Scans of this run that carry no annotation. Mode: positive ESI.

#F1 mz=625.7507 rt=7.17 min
# strong
622.029 623.032
# weak
246.919 393.971 475.993 540.006 558.012 623.524 624.033

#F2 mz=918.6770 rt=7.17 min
# strong
99.075 117.086 157.100 157.120 159.136 175.129 186.123 215.145 233.174 235.160 244.163 273.186 291.216 302.207 331.229 389.255 418.292 447.295 505.334 563.378 621.418 679.461 680.463 737.503 795.541 853.577 911.633
# weak
101.091 115.072 177.118 264.179 302.709 564.377 622.421 796.549 854.590

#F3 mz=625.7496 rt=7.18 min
# strong
622.029 623.031
# weak
477.988 540.006 541.008 624.036

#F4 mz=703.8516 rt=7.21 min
# strong
108.082 117.087 175.132 233.173 365.135
# weak
87.038 99.073 101.089 115.071 117.053 118.090 133.087 137.102 150.092 159.136 160.140 161.111 166.128 167.135 174.072 204.158 225.106 231.162 267.165 281.188 286.852 340.229 366.132 389.174 442.917 483.359 491.429 541.266 661.466 663.266 696.407

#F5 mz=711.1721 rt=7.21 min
# strong
117.087 157.120 159.137 175.131 233.174 365.136 366.135
# weak
99.075 101.094 108.081 137.106 166.127 195.803 196.152 206.139 207.147 217.178 231.157 234.836 247.818 264.173 292.872 302.144 324.236 331.242 358.708 365.210 367.141 367.180 407.300 429.286 563.397 621.431 697.179 707.594 709.572

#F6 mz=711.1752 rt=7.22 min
# strong
108.080 117.087 137.106 175.132 215.156 365.137 366.139
# weak
99.077 115.072 146.106 176.136 186.123 189.108 195.151 195.807 196.136 219.157 231.160 233.172 241.168 244.163 253.864 273.194 281.859 302.233 323.895 366.097 367.143 447.280 545.360 563.371 621.420 692.428 707.578 707.712 708.506

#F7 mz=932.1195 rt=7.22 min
# strong
929.168 929.670 930.166
# weak
87.043 99.075 101.093 117.090 175.132 186.125 215.144 235.164 244.163 290.160 291.218 309.229 313.194 331.206 332.214 360.243 389.254 398.279 447.295 505.339 505.829 563.384 564.368 621.423 622.429 679.463 680.464 737.495 738.521 795.536 853.588 921.142 929.240

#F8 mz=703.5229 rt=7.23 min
# strong
117.089 175.130 233.173 365.136
# weak
108.079 109.085 115.064 126.065 135.098 137.107 154.040 157.123 159.144 166.123 171.995 173.117 176.143 189.165 195.149 196.155 197.152 204.147 217.178 219.157 255.225 273.179 291.221 349.256 366.136 483.380 558.401 606.518 675.965 679.147 693.511 703.525

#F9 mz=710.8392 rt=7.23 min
# strong
175.130 365.136
# weak
81.026 87.037 99.076 101.092 108.080 115.069 117.086 137.106 159.135 166.124 176.131 177.114 178.125 186.122 195.146 195.806 196.146 214.139 215.144 233.174 234.174 234.836 235.159 254.180 273.196 366.140 367.139 389.247 447.293 505.344 621.419 707.561 707.645 709.057

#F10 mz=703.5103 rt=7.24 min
# strong
101.092 108.082 117.086 137.106 175.130 233.172 291.216 365.136
# weak
81.027 87.076 99.077 114.063 115.072 133.083 157.117 176.134 191.016 207.147 217.173 227.134 234.164 283.258 292.229 332.258 333.271 357.132 366.149 367.269 407.300 465.348 483.350 524.486 652.153 657.477 670.453 683.439

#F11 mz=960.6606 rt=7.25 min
# strong
960.665
# weak
81.027 87.040 99.076 117.089 118.093 159.134 168.052 196.151 203.982 217.184 233.067 233.173 237.166 239.095 265.191 352.145 483.355 503.097 561.766 621.412 710.103 737.521 751.732 892.931 911.618 923.535 932.693 949.629 952.299 957.186 957.617 957.688 958.187 958.685 958.797

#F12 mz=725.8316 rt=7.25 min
# strong
117.088 159.139 607.404 663.457 664.457 725.828
# weak
81.027 87.075 99.078 135.045 137.103 155.074 159.103 174.072 175.130 186.125 193.777 217.179 232.120 233.175 253.200 294.213 294.709 305.868 393.478 473.357 487.318 495.272 551.330 561.360 612.415 621.412 649.483 663.419 722.397 723.657

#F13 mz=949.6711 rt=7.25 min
# strong
101.090 233.173 244.164 273.184 795.533 945.638 946.144 946.637
# weak
81.026 99.075 115.072 117.088 157.105 159.136 175.130 186.119 206.137 215.144 291.214 301.201 302.211 331.211 331.241 360.250 368.249 447.290 505.338 561.365 621.415 677.446 735.482 737.503 796.539 854.573 911.607 947.139

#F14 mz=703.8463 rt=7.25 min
# strong
117.087 175.134 233.176 365.137
# weak
87.039 99.075 101.090 108.082 115.071 135.095 137.102 148.032 157.121 166.124 175.094 176.143 177.122 185.110 194.118 195.149 213.026 236.168 273.185 281.198 291.219 294.210 319.299 327.161 349.257 365.364 366.149 390.265 422.279 425.321 484.354 659.444

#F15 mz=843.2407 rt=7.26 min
# strong
87.077 175.128 217.184 839.563 840.296 840.537 843.235
# weak
102.090 117.094 148.048 158.978 178.107 196.145 205.069 250.074 265.191 351.110 368.190 503.332 521.490 629.073 657.561 690.578 839.290 839.650 840.048 840.623 841.568 841.657

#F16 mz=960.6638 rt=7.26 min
# strong
960.662
# weak
99.075 101.090 117.089 157.102 157.119 159.136 178.126 207.145 217.181 233.175 253.194 265.187 293.229 293.703 294.209 331.225 349.250 387.233 403.266 518.084 599.424 619.409 621.437 667.059 671.341 733.472 793.569 795.549 854.580 910.945 954.765 957.175 957.679 958.170 958.681

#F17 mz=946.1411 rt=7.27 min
# strong
186.123 946.140
# weak
99.076 115.072 117.088 157.110 159.135 173.117 175.131 207.152 214.154 217.179 233.172 244.161 273.184 291.218 293.209 302.208 302.707 309.232 331.230 407.302 445.278 473.859 505.330 561.357 563.372 621.429 679.452 737.500 853.583 911.619 912.618 942.135 943.663 944.581

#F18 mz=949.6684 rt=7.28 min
# strong
117.088 175.132 186.124 215.142 233.173 244.170 945.644 946.140 946.642
# weak
101.093 157.125 159.135 177.118 217.176 243.159 262.717 264.181 273.194 291.214 301.189 302.709 330.228 331.229 360.253 389.252 418.287 447.300 476.829 503.335 505.343 621.412 622.419 679.464 737.503 795.550 947.156

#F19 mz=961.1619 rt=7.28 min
# strong
959.658 961.163
# weak
87.076 132.099 159.112 159.134 175.125 176.129 206.146 207.149 217.179 232.127 233.174 244.168 264.168 265.195 291.217 302.211 316.223 323.230 560.344 561.363 563.442 613.122 725.531 737.525 854.600 888.873 911.616 957.159 958.176 958.232 958.315 958.497 958.691 959.177

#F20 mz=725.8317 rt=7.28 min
# strong
157.118 159.136 233.172 551.334 663.447 664.464 685.438 725.828
# weak
101.093 102.061 123.039 137.105 175.072 175.132 204.151 217.179 232.139 261.131 261.844 307.115 438.313 459.291 476.297 495.273 582.888 607.385 608.391 618.027 639.000 653.055 665.456 685.060 687.546 723.641 723.846 724.174

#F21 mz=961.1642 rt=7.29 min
# strong
959.660 961.169
# weak
99.074 101.095 117.087 137.102 157.106 159.137 167.131 175.131 178.130 186.122 196.154 217.180 233.176 236.167 273.176 294.210 296.191 331.243 348.768 381.269 427.308 453.790 545.357 686.021 724.247 757.795 795.547 845.118 957.169 957.681 958.184 958.254 958.683 959.185

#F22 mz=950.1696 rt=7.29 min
# strong
115.071 117.087 157.119 159.133 175.130 215.144 233.169 244.163 273.186 563.393 621.419 679.461 737.504 795.536 945.646 946.145 946.656 947.146 947.637
# weak
99.078 177.119 186.118 206.140 214.136 302.207 360.251 389.266 397.283 418.296 447.290 505.347 622.439 735.490 796.542 909.611 911.636

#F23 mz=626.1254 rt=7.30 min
# strong
623.031
# weak
541.008 622.029 624.033

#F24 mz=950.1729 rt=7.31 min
# strong
101.092 117.087 157.121 159.137 175.132 186.119 214.137 215.143 217.183 233.174 244.165 273.186 293.202 301.198 302.204 302.705 330.223 331.230 389.252 447.298 505.331 563.385 677.445 679.465 737.502 795.542 945.644 946.143 946.658 947.147
# weak
331.730 418.283 621.420 853.593 947.675 950.186

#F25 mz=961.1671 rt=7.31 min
# strong
961.163
# weak
101.091 115.071 159.136 167.048 175.125 186.137 207.150 215.136 217.175 245.167 262.200 302.711 316.196 355.071 447.297 447.807 503.326 505.340 517.818 667.424 679.462 730.500 737.493 737.589 738.515 795.535 803.212 831.964 884.608 957.184 958.189 958.690 959.208 959.569 959.657

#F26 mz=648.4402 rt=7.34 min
# strong
337.106 648.444
# weak
117.088 213.124 247.044 247.828 251.063 338.106 380.249 389.255 447.291 621.419

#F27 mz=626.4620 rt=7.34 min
# strong
623.033
# weak
99.076 108.081 115.070 117.087 137.104 166.125 175.133 233.174 247.934 274.937 287.947 332.963 476.995 541.013 559.012 624.032

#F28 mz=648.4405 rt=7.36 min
# strong
337.105 648.440
# weak
99.075 117.087 156.078 157.119 174.071 175.128 233.175 249.062 267.181 337.054 338.111 389.253

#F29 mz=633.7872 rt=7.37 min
# strong
87.039 99.076 108.082 115.072 117.088 137.104 166.126 175.131 186.123 195.147 195.805 215.149 233.172 244.168 273.181 389.252 447.295 563.370 621.426
# weak
81.026 101.092 157.103 157.117 159.135 176.130 197.114 204.147 206.137 253.840 283.269 302.200 302.707 337.106 398.781 487.326 505.340

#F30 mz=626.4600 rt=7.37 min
# strong
623.031 624.033
# weak
99.076 108.082 115.072 117.086 137.104 166.126 175.130 233.174 244.928 245.937 247.934 289.948 291.215 456.984 478.997 541.009 622.022

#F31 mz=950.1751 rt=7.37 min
# strong
99.075 101.092 117.087 159.135 175.129 215.147 233.174 244.169 273.187 302.208 302.703 331.230 389.254 447.291 505.340 563.376 621.416 622.424 679.461 680.462 737.504 738.504 795.544 796.557 853.588 911.630 946.150 946.635
# weak
157.122 186.123 270.705 418.293 476.337 564.380 912.617 950.161

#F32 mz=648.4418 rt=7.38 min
# strong
337.105 648.441
# weak
108.084 117.088 175.132 233.171 247.829 325.218 338.108

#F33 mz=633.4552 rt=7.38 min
# strong
87.039 99.076 101.091 108.082 115.074 117.088 157.120 166.126 175.130 186.123 195.803 215.150 233.176 259.852 447.300 505.338 563.376
# weak
81.026 158.120 159.129 206.138 234.181 235.161 244.172 253.184 253.843 254.179 255.158 273.182 291.207 302.202 320.231 427.300 506.336 545.377 621.422

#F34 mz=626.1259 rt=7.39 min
# strong
623.032
# weak
87.039 99.077 108.083 115.071 117.087 137.104 157.117 175.132 233.176 245.938 267.938 331.953 483.352 541.006 622.030 624.034

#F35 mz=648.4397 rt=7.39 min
# strong
337.105 648.441
# weak
87.039 117.087 233.174 247.832 291.216 305.872 338.108 365.148 505.341

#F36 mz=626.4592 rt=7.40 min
# strong
117.087 175.131 623.032 624.031
# weak
87.039 99.074 101.092 108.082 115.070 137.105 157.117 159.135 166.127 195.148 233.171 243.939 246.921 246.941 267.944 290.930 291.218 331.953 425.315 475.993 478.997 541.012 541.394 622.030

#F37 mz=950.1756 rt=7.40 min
# strong
99.075 101.093 117.087 157.119 159.134 175.130 186.123 206.136 215.143 233.177 244.165 264.181 273.188 291.217 302.206 302.710 331.225 331.727 389.257 447.290 447.816 476.336 505.336 563.381 621.427 679.458 737.504 738.509 795.544 796.549 853.579 911.619
# weak
235.157 360.252 680.476 735.494

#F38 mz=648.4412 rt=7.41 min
# strong
337.105 648.443
# weak
99.075 101.090 108.083 115.069 117.088 157.117 166.128 175.130 233.176 248.163 267.176 290.155 338.107 621.432

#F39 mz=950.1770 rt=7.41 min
# strong
81.025 99.076 101.091 115.071 117.086 159.137 175.132 186.122 215.144 233.179 244.163 264.189 273.187 293.206 302.206 313.197 331.221 331.727 389.250 389.773 447.301 476.835 505.341 506.341 563.382 621.420 622.420 679.458 680.464 737.506 795.544 796.548 853.598 854.586 911.620 912.628

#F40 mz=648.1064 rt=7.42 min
# strong
337.106 648.108
# weak
99.078 115.072 117.086 175.135 186.122 193.774 215.145 291.214 325.222 338.108 467.316 563.378 621.418

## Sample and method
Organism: Homo sapiens
Instrument: maXis
Run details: clinical group: healthy; material: skin
Project: DrugMetabolism
MassIVE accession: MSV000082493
